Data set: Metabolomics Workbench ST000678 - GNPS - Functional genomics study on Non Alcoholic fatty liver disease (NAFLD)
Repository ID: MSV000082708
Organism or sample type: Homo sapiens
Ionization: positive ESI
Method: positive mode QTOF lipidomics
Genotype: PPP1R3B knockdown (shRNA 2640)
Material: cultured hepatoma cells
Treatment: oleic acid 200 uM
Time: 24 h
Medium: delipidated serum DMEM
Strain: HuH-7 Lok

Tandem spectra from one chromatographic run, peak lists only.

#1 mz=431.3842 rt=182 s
#m/z RelativeIntensity
81.072 2
95.084 2
107.084 2
109.100 1
128.109 1
131.082 3
133.098 1
147.122 2
149.134 1
163.146 4
173.131 7
180.179 1
191.138 1
193.166 2
198.184 1
199.191 1
208.170 2
209.146 2
209.171 3
211.167 4
226.174 2
227.184 2
228.200 10
244.190 21
244.252 3
333.278 1
386.320 2
431.383 100

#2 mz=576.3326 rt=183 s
#m/z RelativeIntensity
119.085 24
133.063 5
150.025 4
263.126 10
397.196 14
411.175 8
531.273 100
576.330 69

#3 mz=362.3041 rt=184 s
#m/z RelativeIntensity
71.089 7
81.070 6
83.085 3
95.089 3
97.104 3
165.084 10
235.245 5
253.257 22
271.270 6
277.217 3
283.263 19
295.222 9
302.148 5
309.241 17
309.263 5
321.262 3
327.245 10
327.286 74
344.235 7
345.197 3
345.243 6
345.261 3
345.286 31
345.302 19
345.317 14
362.302 100

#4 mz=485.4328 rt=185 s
#m/z RelativeIntensity
59.062 7
71.062 15
100.112 53
141.131 10
324.214 15
327.160 22
339.309 50
382.367 36
485.438 100

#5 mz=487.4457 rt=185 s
#m/z RelativeIntensity
88.112 6
97.071 4
101.105 5
102.130 100
104.994 4
209.075 5
353.143 9
487.449 70

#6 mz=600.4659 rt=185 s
#m/z RelativeIntensity
69.048 1
88.111 2
89.063 2
119.087 2
133.087 9
177.113 2
184.072 1
322.177 5
327.192 6
334.108 2
371.234 1
415.235 4
415.260 7
415.288 2
532.265 3
583.424 6
583.451 8
600.465 100

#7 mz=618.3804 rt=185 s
#m/z RelativeIntensity
88.074 1
88.113 37
119.091 6
302.206 2
455.331 3
455.366 4
531.272 7
531.296 2
583.391 1
618.379 100

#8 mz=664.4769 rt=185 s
#m/z RelativeIntensity
69.073 12
149.020 18
149.028 20
173.133 14
191.132 5
205.086 15
209.143 10
244.186 17
279.159 100
386.265 28
386.322 42
544.213 25
604.247 9
604.325 18
629.494 18
629.545 41
664.468 100

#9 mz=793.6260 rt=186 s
#m/z RelativeIntensity
59.062 7
184.073 9
220.160 3
221.177 35
249.168 7
250.173 16
266.167 9
362.291 27
408.309 100
598.319 8
598.391 8
606.543 8
758.414 12

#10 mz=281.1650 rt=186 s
#m/z RelativeIntensity
121.028 4
122.032 4
123.035 3
149.023 49
150.027 75
151.028 100
206.090 7
207.091 19
281.167 25

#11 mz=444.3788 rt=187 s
#m/z RelativeIntensity
59.063 27
309.210 2
310.213 6
384.251 1
399.244 1
427.380 1
444.378 100

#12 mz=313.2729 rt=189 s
#m/z RelativeIntensity
91.055 71
121.029 3
149.024 100
205.088 29
239.069 6
253.254 9
281.250 11
313.276 17

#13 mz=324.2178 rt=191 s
#m/z RelativeIntensity
56.968 4
84.080 5
149.024 100
181.058 6
205.084 69
222.157 5
223.100 5
223.112 5
223.145 7
264.261 4
279.156 53
279.170 21
282.201 6
289.157 12
289.197 4
307.213 6
307.268 4

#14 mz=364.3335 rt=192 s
#m/z RelativeIntensity
57.073 3
123.119 3
138.138 4
149.024 9
150.024 5
151.100 4
248.131 3
253.248 9
254.248 5
255.256 18
273.269 4
322.208 7
323.224 100
327.285 8
328.289 5
329.176 5
329.295 87
346.301 5
347.306 73
364.330 23

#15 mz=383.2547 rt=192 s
#m/z RelativeIntensity
301.140 13
323.224 85
324.233 4
365.309 3
383.251 100

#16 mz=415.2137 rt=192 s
#m/z RelativeIntensity
119.085 100
135.087 14
302.141 4
338.192 3
369.331 13
380.306 10
397.218 30
398.297 10

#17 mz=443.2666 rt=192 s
#m/z RelativeIntensity
309.210 55
323.225 100
324.221 4
383.249 28
443.268 61

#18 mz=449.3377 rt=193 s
#m/z RelativeIntensity
59.062 50
104.993 6
307.249 10
315.220 4
367.279 85
389.261 30
393.075 4
408.293 4
414.348 4
449.337 100

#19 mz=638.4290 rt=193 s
#m/z RelativeIntensity
59.063 12
337.010 1
339.286 1
393.081 1
393.095 2
394.086 3
525.185 2
526.167 4
526.180 2
526.196 3
578.249 2
581.231 2
581.268 1
582.241 22
582.290 3
593.351 1
597.306 1
603.514 2
603.542 2
621.285 1
621.308 1
621.343 3
621.359 1
638.423 100

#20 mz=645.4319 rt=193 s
#m/z RelativeIntensity
177.089 5
300.956 3
301.140 100
367.286 16
460.263 3
481.234 4
585.403 6
645.434 57

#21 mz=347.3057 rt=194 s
#m/z RelativeIntensity
55.056 7
59.061 19
69.046 23
72.097 8
86.098 6
98.980 9
121.099 7
251.060 14
255.267 15
273.273 15
328.296 11
329.283 33
329.299 100
329.992 17
330.009 22
330.193 11

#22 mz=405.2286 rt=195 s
#m/z RelativeIntensity
323.226 100
345.216 8
364.254 13
405.230 39

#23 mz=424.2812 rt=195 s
#m/z RelativeIntensity
222.125 4
237.148 36
266.151 9
323.225 100
364.247 4
383.249 15
424.281 73

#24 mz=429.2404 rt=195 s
#m/z RelativeIntensity
59.065 4
71.088 1
85.106 1
130.072 1
156.100 1
309.239 1
309.245 2
309.262 6
327.225 1
328.219 9
340.301 4
340.319 4
369.000 1
369.215 1
383.336 5
388.241 6
394.317 1
412.324 3
429.242 100

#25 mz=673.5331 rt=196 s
#m/z RelativeIntensity
315.229 4
329.243 100
367.278 19
389.260 7
613.501 20
613.540 4
673.535 94

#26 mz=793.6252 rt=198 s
#m/z RelativeIntensity
136.043 4
221.175 11
250.177 10
266.171 4
362.302 4
408.297 100
793.626 33

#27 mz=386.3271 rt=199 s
#m/z RelativeIntensity
81.070 24
83.087 15
93.070 14
95.086 34
97.102 18
107.086 18
109.102 19
121.102 17
131.085 18
147.120 10
149.133 14
163.149 54
173.131 53
175.148 41
180.176 13
181.159 26
191.145 21
193.158 30
208.164 11
209.156 30
209.178 17
211.168 28
226.176 14
227.167 22
228.196 100
244.190 95
368.318 13
369.283 13

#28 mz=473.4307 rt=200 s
#m/z RelativeIntensity
59.063 13
88.077 4
88.113 85
102.129 3
199.956 3
301.143 3
337.175 4
338.180 20
413.270 11
473.429 100

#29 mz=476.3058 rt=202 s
#m/z RelativeIntensity
86.071 7
86.080 2
89.063 10
111.045 3
123.080 5
131.083 10
133.087 2
177.085 8
177.113 6
198.158 4
221.137 6
233.146 6
309.263 6
309.276 8
393.215 4
394.299 23
459.277 20
459.294 10
476.302 100

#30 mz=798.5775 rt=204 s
#m/z RelativeIntensity
136.042 5
149.023 5
391.282 27
408.293 100
798.570 16

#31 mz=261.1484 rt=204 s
#m/z RelativeIntensity
98.977 91
99.974 7
99.981 28
139.997 12
140.998 25
141.010 100
148.084 26
158.997 53
159.035 18
159.995 98
160.037 36
200.014 10
200.061 60
201.066 30

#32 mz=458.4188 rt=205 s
#m/z RelativeIntensity
59.062 9
88.112 59
165.094 5
212.241 2
247.207 4
291.237 3
315.185 7
397.282 5
398.298 9
423.356 21
423.387 2
441.262 2
441.313 13
441.334 7
458.420 100

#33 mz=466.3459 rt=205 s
#m/z RelativeIntensity
59.062 44
74.096 2
136.045 3
209.030 3
225.071 2
239.147 6
324.221 6
365.223 3
406.240 22
408.288 47
425.326 8
449.111 3
449.376 15
466.347 100

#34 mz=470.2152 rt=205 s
#m/z RelativeIntensity
100.119 2
113.060 3
180.936 3
197.968 3
198.049 4
240.231 2
247.142 1
335.179 45
335.208 2
337.182 2
349.251 3
350.243 14
411.177 2
435.363 2
453.224 15
453.342 2
470.212 100

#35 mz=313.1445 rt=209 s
#m/z RelativeIntensity
91.056 82
149.022 100
170.118 3
205.085 34
212.057 3
212.136 9
239.075 5
271.940 5
296.193 5
296.229 7
313.148 45

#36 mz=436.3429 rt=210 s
#m/z RelativeIntensity
113.134 3
149.021 43
167.033 7
279.155 7
377.127 13
391.282 54
401.330 2
401.349 4
419.364 5
436.339 100

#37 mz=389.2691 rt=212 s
#m/z RelativeIntensity
69.072 8
71.088 6
101.058 5
111.115 5
121.025 3
129.055 23
129.126 5
130.061 11
147.065 5
149.023 100
167.033 15
242.186 6
260.200 7
371.301 6
372.317 51
389.269 51

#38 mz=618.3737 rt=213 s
#m/z RelativeIntensity
88.074 1
88.113 10
340.278 1
393.906 1
469.359 3
499.319 4
540.930 1
558.389 5
583.403 3
601.404 1
609.919 1
613.338 2
616.625 2
618.381 100

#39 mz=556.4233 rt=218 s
#m/z RelativeIntensity
89.064 1
133.067 2
133.085 1
177.090 27
177.123 1
205.089 2
225.114 1
251.091 2
269.098 3
357.070 1
371.221 13
373.104 2
414.259 1
436.312 1
496.232 2
521.391 1
539.278 1
539.393 3
539.415 2
539.444 1
556.429 100

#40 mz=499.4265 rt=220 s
#m/z RelativeIntensity
59.063 21
109.075 4
141.007 1
184.068 1
220.975 1
270.279 6
301.146 3
323.243 1
324.223 2
357.978 3
367.033 1
373.984 9
379.174 1
381.286 1
381.325 1
397.301 1
413.263 3
441.286 4
446.410 1
458.290 5
464.383 2
482.407 3
499.422 100

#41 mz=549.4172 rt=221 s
#m/z RelativeIntensity
89.059 3
133.085 5
177.111 4
199.124 1
204.980 2
221.138 2
317.106 4
341.346 1
385.378 2
406.241 2
414.760 3
489.254 11
532.268 6
532.377 2
540.900 32
541.410 2
547.333 3
547.681 2
549.413 100

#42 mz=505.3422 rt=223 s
#m/z RelativeIntensity
59.062 13
89.061 11
133.084 15
150.027 4
177.111 11
219.114 4
221.137 3
341.344 3
353.204 4
355.793 4
362.220 6
370.736 14
459.282 4
488.316 5
496.878 72
503.310 6
503.321 4
505.341 100

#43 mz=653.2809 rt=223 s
#m/z RelativeIntensity
329.095 3
352.998 1
409.060 1
409.087 1
485.101 1
541.157 11
593.332 2
597.216 25
636.286 1
636.328 2
653.281 100

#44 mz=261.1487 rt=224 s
#m/z RelativeIntensity
67.052 20
67.059 15
98.975 100
112.116 13
140.003 28
141.040 7
158.990 23
159.031 68
160.017 8
201.065 25
215.179 17
226.145 27
226.167 18

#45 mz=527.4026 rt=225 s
#m/z RelativeIntensity
57.078 2
59.065 2
71.086 1
87.042 2
89.059 9
133.090 13
177.110 3
199.120 1
221.142 2
384.235 8
414.260 3
459.294 3
518.888 32
527.402 100

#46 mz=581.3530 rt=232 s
#m/z RelativeIntensity
59.063 14
88.112 1
191.154 2
301.140 21
302.144 29
303.145 22
476.233 1
521.246 1
581.348 100

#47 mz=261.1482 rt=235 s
#m/z RelativeIntensity
98.974 100
99.973 9
139.002 10
140.002 59
140.011 26
140.999 26
142.087 21
158.995 38
159.025 22
159.041 22
159.994 25
201.058 12

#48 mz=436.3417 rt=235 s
#m/z RelativeIntensity
71.087 2
113.134 3
149.023 43
167.034 10
261.047 3
261.162 3
278.220 4
279.158 10
390.323 2
391.285 67
401.342 3
419.309 3
419.372 6
436.342 100

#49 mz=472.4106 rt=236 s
#m/z RelativeIntensity
59.064 8
88.111 3
102.130 10
133.092 2
184.075 2
194.079 3
301.138 2
411.972 3
413.261 46
413.310 2
414.271 30
431.204 5
431.240 4
437.208 3
437.318 3
437.352 3
437.379 8
437.426 2
455.243 3
455.323 8
472.409 100

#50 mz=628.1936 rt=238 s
#m/z RelativeIntensity
207.032 5
223.063 23
241.074 4
266.998 15
281.051 17
297.081 7
341.018 19
355.070 91
371.101 100
429.092 17
445.121 28
593.164 8
611.170 6
628.192 90

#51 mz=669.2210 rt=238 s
#m/z RelativeIntensity
59.062 14
184.071 1
219.172 5
278.919 1
278.945 2
279.085 5
279.103 1
279.190 3
413.243 1
413.266 7
414.270 1
546.889 1
607.275 1
609.202 1
652.348 2
669.222 100
